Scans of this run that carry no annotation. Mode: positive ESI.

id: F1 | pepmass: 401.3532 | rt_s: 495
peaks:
109.0696, 1000
97.0696, 667
383.3331, 217
123.0846, 176
299.2405, 138
121.1057, 93
147.1213, 92
95.0905, 90
177.1314, 84
365.3235, 81
133.1050, 80
149.1363, 73
159.1210, 70
107.0901, 66
110.0731, 64
81.0751, 64
135.1211, 62
109.1054, 62
145.1057, 61
161.1365, 60
98.0724, 57
163.1167, 56

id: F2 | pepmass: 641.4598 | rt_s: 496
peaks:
117.0950, 1000
542.2565, 885
581.7188, 442
175.1396, 433
87.0498, 333
389.2668, 333
99.0866, 296
581.3848, 296
593.4047, 277
115.0799, 274
103.0469, 271
543.2556, 271
157.1236, 243

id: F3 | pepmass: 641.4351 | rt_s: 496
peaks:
117.0962, 1000
175.1362, 856
542.2595, 780
612.9214, 726
87.0482, 564
233.1782, 421
389.2238, 388
612.4160, 356
447.2910, 335

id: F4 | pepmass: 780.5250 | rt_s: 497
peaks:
117.0953, 1000
693.9919, 714
108.0906, 672
157.1279, 630
133.0892, 506
175.1371, 446
99.0863, 435
186.1270, 415
215.1468, 390
725.4369, 305
115.0822, 297
87.0513, 257

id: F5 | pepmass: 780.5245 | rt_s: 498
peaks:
117.0953, 1000
175.1381, 593
108.0901, 346
693.9910, 346
233.1776, 335
87.0475, 282
725.4294, 239
99.0829, 231
389.2562, 219
137.1136, 215
186.1315, 198
115.0766, 182
133.0913, 182
135.1066, 176
377.1873, 149

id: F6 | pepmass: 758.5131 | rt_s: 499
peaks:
117.0961, 1000
175.1364, 640
108.0921, 451
157.1272, 351
233.1801, 308
137.1113, 296
103.0416, 265
729.5005, 265
87.0495, 255
713.9647, 203
133.0912, 187
186.1265, 187
158.0810, 185
99.0870, 152
81.0756, 136
313.2040, 136
681.4063, 134
235.1236, 132
389.2543, 132

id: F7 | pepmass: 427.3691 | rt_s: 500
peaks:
165.0952, 1000
191.1107, 168
149.1012, 164
177.0944, 153
205.1271, 135
163.1142, 128
166.0984, 114
219.1429, 101
203.1102, 89
137.1007, 76
189.0953, 60
175.1137, 53
231.1455, 47
179.1076, 46
159.1206, 44
69.0758, 40
233.1577, 39
163.0805, 38
123.1212, 34
107.0907, 34
109.1054, 33
201.1319, 33

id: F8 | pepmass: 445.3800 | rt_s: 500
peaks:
165.0952, 1000
205.1267, 195
177.0941, 176
149.1009, 127
166.0976, 122
191.1090, 111
203.1104, 98
163.1160, 89
427.3611, 88
187.1175, 78
231.1416, 74
217.1241, 67
428.3661, 67
175.1146, 58
133.1051, 57
189.0947, 57
150.1059, 52
109.1086, 51
219.1411, 50
107.0902, 49
443.3457, 49
173.1440, 47

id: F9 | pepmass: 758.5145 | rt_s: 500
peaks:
99.0859, 1000
117.0952, 994
108.0908, 920
233.1767, 771
157.1285, 701
175.1358, 695
87.0472, 599
133.0913, 583
681.4034, 500
389.2536, 462
485.3618, 424
623.3555, 404
447.2964, 389
115.0793, 382
291.2221, 376
175.1008, 338
371.2474, 334
739.4348, 331
713.9670, 315
331.2088, 302
166.1319, 290
507.2807, 290

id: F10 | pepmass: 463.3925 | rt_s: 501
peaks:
165.0947, 1000
427.3580, 215
205.1257, 213
166.0984, 153
177.0954, 130
149.1007, 116
191.1108, 116
203.1097, 94
163.1157, 82
428.3605, 75
231.1428, 72
219.1413, 52
175.1155, 42
83.0908, 39
189.0943, 37
233.1580, 36
204.1180, 35
345.2799, 34
206.1273, 33
217.1268, 30
203.1423, 30
399.3271, 29

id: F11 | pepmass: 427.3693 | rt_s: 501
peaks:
165.0948, 1000
149.1007, 186
163.1169, 124
177.0943, 124
205.1261, 119
166.0975, 102
203.1077, 95
191.1072, 70
189.0932, 56
201.1306, 55
83.0910, 53
189.1306, 53
231.1435, 53
175.1151, 51
139.0818, 49
123.1186, 45
204.1158, 43
137.1017, 42
173.1001, 38
187.1152, 37
177.1283, 37
233.1575, 33

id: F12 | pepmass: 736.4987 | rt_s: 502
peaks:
175.1363, 1000
157.1276, 931
117.0949, 852
108.0904, 833
233.1762, 501
186.1298, 449
87.0487, 446
137.1114, 420
447.2863, 403
115.0816, 401
485.3624, 399
405.2122, 377
521.2963, 368
496.3321, 322
133.0884, 320
99.0861, 294
389.2605, 272
707.9909, 270
234.1809, 267
313.2013, 236
579.3402, 234
695.4183, 217

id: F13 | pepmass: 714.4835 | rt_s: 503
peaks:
117.0956, 1000
87.0500, 499
175.1373, 442
157.1283, 415
115.0812, 405
685.4719, 403
108.0907, 381
99.0860, 376
233.1780, 368
157.1066, 359
593.3538, 275
447.2953, 236
709.4297, 233
137.1100, 218
535.3140, 210
477.2683, 207
361.1865, 202
711.4358, 198
651.3912, 189
313.2053, 182
103.0418, 172
419.2261, 171

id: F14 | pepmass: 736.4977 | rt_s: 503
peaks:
175.1389, 1000
117.0949, 871
186.1297, 482
157.1249, 465
115.0799, 451
467.3146, 426
233.1823, 403
554.3723, 373
131.0737, 356
525.3441, 347
579.3303, 347
389.2519, 339
637.3741, 325
438.2875, 322
99.0873, 317
273.1888, 291
331.2186, 275
448.2946, 263
405.2202, 261
223.1270, 255
87.0504, 252
347.1708, 249

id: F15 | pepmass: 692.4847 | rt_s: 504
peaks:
108.0914, 1000
117.0967, 889
175.1373, 882
233.1780, 780
103.0434, 696
157.1249, 559
115.0794, 498
433.2439, 460
137.1108, 427
99.0867, 384
663.9506, 356
87.0495, 309
663.4558, 290
375.2012, 264
549.3239, 259
79.0706, 238
689.4376, 234
608.3654, 224
309.2400, 210
81.0362, 193
291.2201, 182
690.1093, 179

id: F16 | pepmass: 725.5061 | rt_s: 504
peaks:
117.0959, 1000
723.4575, 867
723.7971, 791
175.1372, 721
157.1270, 633
722.4490, 579
131.0733, 546
87.0487, 515
692.4556, 510
637.3763, 485
463.2581, 471
115.0817, 429
722.9637, 418
695.4211, 393
405.2120, 357
99.0833, 354
103.0430, 354
389.2536, 329
233.1779, 320
521.2960, 315
579.3325, 306
59.0550, 287

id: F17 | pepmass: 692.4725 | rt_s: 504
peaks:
87.0490, 1000
117.0959, 840
175.1387, 831
108.0897, 714
157.1286, 534
99.0855, 525
115.0795, 372
491.2863, 358
389.2524, 354
103.0443, 349
137.1096, 331
375.1975, 324
607.3732, 288
663.9622, 284
433.2412, 279
186.1312, 248
664.4528, 234
233.1773, 219
665.4315, 214
689.0987, 200
166.1325, 191
234.1749, 187

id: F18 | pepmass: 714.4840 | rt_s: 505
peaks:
117.0959, 1000
175.1370, 660
108.0904, 598
99.0826, 378
233.1771, 356
389.2592, 343
115.0799, 332
186.1292, 329
447.3002, 321
709.4369, 299
157.1277, 291
563.3837, 285
157.1068, 272
131.0766, 258
313.2085, 258
505.3461, 250
651.3979, 234
133.0897, 217
535.3098, 215

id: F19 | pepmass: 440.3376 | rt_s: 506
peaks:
158.0377, 1000
305.2844, 292

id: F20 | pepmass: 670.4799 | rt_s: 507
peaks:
108.0923, 1000
117.0945, 971
175.1371, 952
667.4903, 613
99.0858, 509
87.0520, 435
485.3684, 409
233.1799, 387
389.2508, 372
447.2983, 294

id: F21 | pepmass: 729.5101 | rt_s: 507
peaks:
117.0954, 1000
306.2844, 634
175.1340, 501
157.1289, 496
115.0800, 475
108.0903, 410
233.1768, 348
668.7773, 334
87.0495, 321
447.2968, 296
137.1104, 294
505.3384, 272
725.9594, 267
389.2553, 256
448.2967, 240
727.4567, 237
307.2921, 234
371.2499, 234
99.0836, 229
177.1170, 229
485.3584, 226
291.2270, 224

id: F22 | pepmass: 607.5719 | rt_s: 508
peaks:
369.3549, 1000
370.3589, 273
149.1369, 153
285.2617, 146
135.1221, 134
203.1832, 134
189.1677, 126
205.1976, 120
257.2303, 113
217.1993, 102
163.1515, 94
123.1205, 92
95.0909, 85
179.1832, 82
109.1058, 79
259.2466, 75
243.2141, 73
215.1837, 71
161.1365, 68
229.1997, 67
137.1362, 64
121.1060, 63

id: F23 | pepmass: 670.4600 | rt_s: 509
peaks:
175.1367, 1000
641.4354, 695
233.1808, 548
117.0583, 491
117.0944, 481
610.4111, 411
99.0848, 395
641.9371, 374
447.2961, 361
87.0497, 331
186.1289, 331
505.3036, 331
389.2386, 277
172.1118, 268
313.1996, 268
621.3764, 268

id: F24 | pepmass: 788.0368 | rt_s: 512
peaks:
117.0956, 1000
175.1369, 868
389.2553, 412
108.0895, 390
157.1090, 384
87.0500, 360
99.0858, 358
115.0798, 345
291.2208, 319
447.2925, 310
233.1772, 304
786.5015, 291
313.1972, 273
137.1110, 271
131.0762, 256
623.3638, 247
103.0449, 234
505.3381, 213
565.3206, 186
605.5390, 173
184.0766, 171
785.5331, 161

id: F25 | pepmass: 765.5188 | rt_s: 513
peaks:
117.0957, 1000
175.1358, 901
103.0430, 654
157.1257, 589
447.2946, 507
87.0494, 501
115.0802, 474
99.0847, 398
736.4995, 367
186.1282, 359
753.4589, 312
108.0913, 304
313.2029, 289
695.4195, 287
637.3751, 275
736.9938, 268
579.3368, 266
521.2888, 262
157.1078, 245
176.1366, 231
233.1814, 231
405.2128, 228

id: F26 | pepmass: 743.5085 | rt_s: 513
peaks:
175.1357, 1000
117.0970, 976
108.0912, 773
99.0856, 561
233.1790, 462
115.0804, 443
87.0499, 435
103.0445, 407
157.1246, 339
389.2538, 294
651.3984, 282
137.1131, 273
186.1266, 265
535.3073, 258
419.2248, 246
447.2987, 235
714.4808, 216
133.0872, 206
371.2429, 201
361.1862, 189
709.4353, 182
255.1588, 176

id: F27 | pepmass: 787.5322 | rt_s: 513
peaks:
117.0959, 1000
175.1348, 797
115.0790, 494
233.1786, 475
186.1283, 437
184.0778, 420
99.0859, 364
108.0889, 290
389.2533, 273
447.2950, 269
363.2004, 218
565.3200, 208
157.1268, 206
605.5522, 206
87.0477, 197
137.1117, 195
653.4092, 195
621.4086, 191
131.0742, 184
331.2079, 182
429.2857, 172
81.0384, 167

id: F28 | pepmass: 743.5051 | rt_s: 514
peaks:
117.0961, 1000
175.1367, 827
108.0911, 652
389.2553, 502
103.0441, 446
157.1266, 424
99.0849, 388
115.0799, 386
419.2293, 386
447.2978, 374
313.2019, 334
233.1770, 311
651.4064, 306
709.4305, 296
186.1259, 271
535.3068, 264
714.9827, 225
291.2245, 220
331.2113, 200
361.1864, 198
166.1323, 196
741.4971, 196

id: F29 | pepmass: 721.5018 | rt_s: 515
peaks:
117.0957, 1000
108.0888, 873
175.1357, 814
157.1262, 702
233.1808, 576
87.0496, 514
186.1273, 435
103.0434, 407
137.1109, 383
692.9731, 373
115.0816, 364
291.2206, 319
433.2444, 293
491.2866, 291
718.4761, 274
389.2555, 259
375.2011, 253
133.0893, 248
157.1062, 244
99.0857, 231
184.0762, 223
234.1855, 210

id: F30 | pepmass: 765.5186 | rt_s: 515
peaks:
117.0966, 1000
175.1365, 724
447.2930, 503
753.4652, 431
99.0849, 388
762.4644, 342
609.3889, 336
331.2116, 326
763.5555, 319
157.1288, 313
433.2644, 289
493.2873, 257
87.0479, 250

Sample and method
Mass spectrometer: impact
Study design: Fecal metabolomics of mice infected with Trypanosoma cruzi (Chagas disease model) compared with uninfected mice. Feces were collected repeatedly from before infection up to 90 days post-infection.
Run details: run type: pooled QC; method: LC-MS C18 positive ESI, maXis Impact
Tags: Chagas, fecal, Trypanosoma cruzi
MassIVE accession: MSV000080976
